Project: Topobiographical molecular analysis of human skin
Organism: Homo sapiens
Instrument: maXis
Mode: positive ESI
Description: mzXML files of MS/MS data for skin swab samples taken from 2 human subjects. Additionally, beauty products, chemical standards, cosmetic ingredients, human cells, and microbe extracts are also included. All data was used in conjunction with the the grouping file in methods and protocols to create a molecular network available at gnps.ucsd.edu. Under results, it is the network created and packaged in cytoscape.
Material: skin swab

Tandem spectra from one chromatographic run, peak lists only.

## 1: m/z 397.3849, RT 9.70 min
94.068,31
95.087,76
107.049,37
109.094,34
117.066,34
135.118,35
141.112,29
144.090,32
147.077,31
157.102,48
185.154,42
195.118,44
240.177,31
256.092,44
261.195,31
289.311,40
309.896,32
337.105,37
353.225,34
354.316,29
355.201,71
378.338,32
395.372,100

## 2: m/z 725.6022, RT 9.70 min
115.110,9
117.091,5
173.155,23
204.168,4
231.191,4
233.172,6
269.715,6
291.217,5
301.739,4
313.199,5
357.776,4
377.225,5
500.385,4
572.432,5
714.036,6
714.540,11
715.251,4
716.177,4
721.887,4
722.549,96
722.817,5
723.052,100
723.559,55
724.048,17

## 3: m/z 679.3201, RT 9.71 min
119.088,3
139.079,3
165.132,3
183.098,4
199.136,2
249.183,2
251.053,2
267.180,2
271.167,3
281.237,2
283.266,9
284.271,3
291.216,2
291.273,2
297.166,2
301.216,3
307.260,3
337.104,54
338.108,14
339.106,4
361.242,4
365.136,100
366.140,25
367.141,4
377.236,3
379.253,6
380.253,2
383.134,3
391.250,3
411.363,4
463.375,3
469.994,2
676.493,3
676.613,5
677.576,6
677.622,3

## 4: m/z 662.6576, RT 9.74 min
109.104,17
117.092,20
145.101,15
173.152,28
175.132,23
209.158,17
212.185,17
214.151,36
227.199,50
228.201,32
233.176,25
241.204,31
255.227,89
256.235,47
269.244,27
273.195,15
281.251,15
283.261,100
284.266,30
301.216,15
323.254,15
361.232,18
363.265,16
368.254,21
514.759,18
577.476,18
596.455,21
644.500,17
645.551,25
646.590,22
647.573,20
656.008,18
660.444,16
660.460,26
660.562,30
660.620,38

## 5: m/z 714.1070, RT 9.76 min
115.115,78
117.092,33
153.093,26
165.841,28
173.154,100
174.160,28
175.131,28
177.090,26
185.135,24
231.199,35
243.177,33
269.720,26
281.246,26
291.221,38
298.738,51
299.236,38
301.228,44
307.266,24
309.274,29
327.758,33
330.238,33
363.169,31
387.269,22
405.322,20
423.826,25
463.365,33
501.874,30
677.563,26
695.466,23
710.515,28
711.002,42
711.568,33
712.527,22
712.565,53

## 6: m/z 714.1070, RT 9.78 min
115.112,100
117.089,23
159.134,20
173.154,98
174.155,75
231.195,91
232.197,40
233.171,65
269.716,55
272.201,44
281.246,24
289.241,34
298.738,50
300.169,23
327.767,61
328.258,28
347.280,24
356.776,56
365.148,21
401.235,21
403.254,21
406.309,20
415.833,21
540.401,30
543.419,21
619.427,20
710.501,40
711.001,24
711.547,44
712.039,25
712.439,20
712.492,32
712.511,33
712.552,46

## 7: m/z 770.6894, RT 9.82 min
91.057,8
94.066,8
109.063,9
110.107,7
121.104,14
163.145,8
173.150,8
243.941,10
250.253,26
251.256,13
262.252,100
262.836,8
263.257,31
264.267,10
280.262,18
310.277,9
337.101,8
351.213,9
365.124,8
487.298,14
560.536,8
572.551,13
573.532,10
590.548,53
591.554,34
608.557,12
718.611,8
728.017,9
752.603,71
753.604,42
754.607,17
755.613,9
767.607,17
768.543,8
768.612,10
769.123,8

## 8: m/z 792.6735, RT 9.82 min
121.099,24
127.072,30
128.960,31
168.107,24
175.047,36
201.153,23
210.991,23
227.199,41
231.211,24
269.245,26
283.259,23
293.224,25
309.280,100
310.279,34
311.297,23
331.123,26
340.285,23
343.222,26
398.327,24
441.251,31
449.281,25
482.307,32
484.330,26
487.345,25
491.216,24
561.453,27
565.379,24
679.834,25
727.484,24
753.014,30
755.668,24
756.023,24
782.560,24
783.572,24
789.586,39
790.670,75

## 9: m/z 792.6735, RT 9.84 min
106.955,49
107.965,51
113.096,63
121.075,54
121.099,58
149.129,58
174.185,47
199.145,51
205.160,51
217.161,47
224.167,51
228.198,58
228.219,51
255.052,58
278.716,60
282.901,72
298.745,60
307.220,47
307.266,86
309.276,86
310.276,74
337.103,47
341.210,49
341.783,51
343.247,47
365.132,81
376.326,47
405.887,47
421.366,49
434.010,51
578.389,49
611.161,49
727.476,65
769.455,49
790.590,98
790.663,100

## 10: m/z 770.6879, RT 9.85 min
94.067,6
105.066,6
109.105,6
121.101,9
148.113,6
161.133,6
198.102,6
228.183,6
233.071,6
250.249,15
262.252,100
263.251,8
280.270,9
316.253,6
339.192,6
546.366,6
560.541,7
566.877,6
572.543,19
573.539,7
574.555,9
575.550,8
590.549,90
591.550,40
592.549,12
603.495,7
608.563,6
609.556,7
744.996,6
752.603,91
753.095,6
753.604,44
754.610,18
755.614,8
767.580,10
768.600,10

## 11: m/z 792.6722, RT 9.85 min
97.065,29
121.103,29
128.953,24
135.080,27
141.174,31
159.119,26
173.150,31
175.142,24
180.062,36
187.110,24
195.102,27
227.198,44
231.202,26
238.165,31
241.228,26
251.193,26
261.217,29
309.277,29
310.286,27
316.207,29
325.205,27
355.080,33
364.266,26
366.752,35
376.318,27
383.300,29
449.231,31
562.357,29
578.532,26
626.847,28
727.503,27
745.867,27
789.541,40
790.489,31
790.617,29
790.661,100

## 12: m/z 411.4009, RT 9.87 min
105.067,27
109.096,35
119.086,30
129.075,30
131.091,31
133.102,27
145.065,27
145.099,58
149.097,28
160.117,27
161.095,30
171.112,21
175.118,39
211.141,28
213.154,28
243.085,35
259.956,34
261.246,27
262.221,31
275.272,100
327.086,30
349.185,27
353.327,32
376.171,34
396.369,28
408.350,28
409.225,28

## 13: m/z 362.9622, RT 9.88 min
105.033,69
106.038,9
107.037,8
109.100,11
158.965,17
163.075,100
164.078,32
165.086,11
226.946,17
228.967,8
243.100,19
269.192,9
303.139,9

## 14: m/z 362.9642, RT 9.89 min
105.034,25
106.038,8
156.107,10
158.964,17
163.076,100
164.077,22
165.076,12
223.239,9
243.100,13
244.097,15
320.290,8
322.839,8

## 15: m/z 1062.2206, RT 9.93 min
98.069,8
112.088,25
123.081,8
129.068,7
141.113,100
142.118,12
143.084,8
154.096,8
157.099,7
179.082,8
212.131,9
243.150,8
249.079,8
380.891,8
623.159,8
628.620,9
700.024,9
711.805,8
729.440,8
795.540,8
833.185,9
940.182,9
971.024,7
979.668,11
1022.947,5
1040.048,10
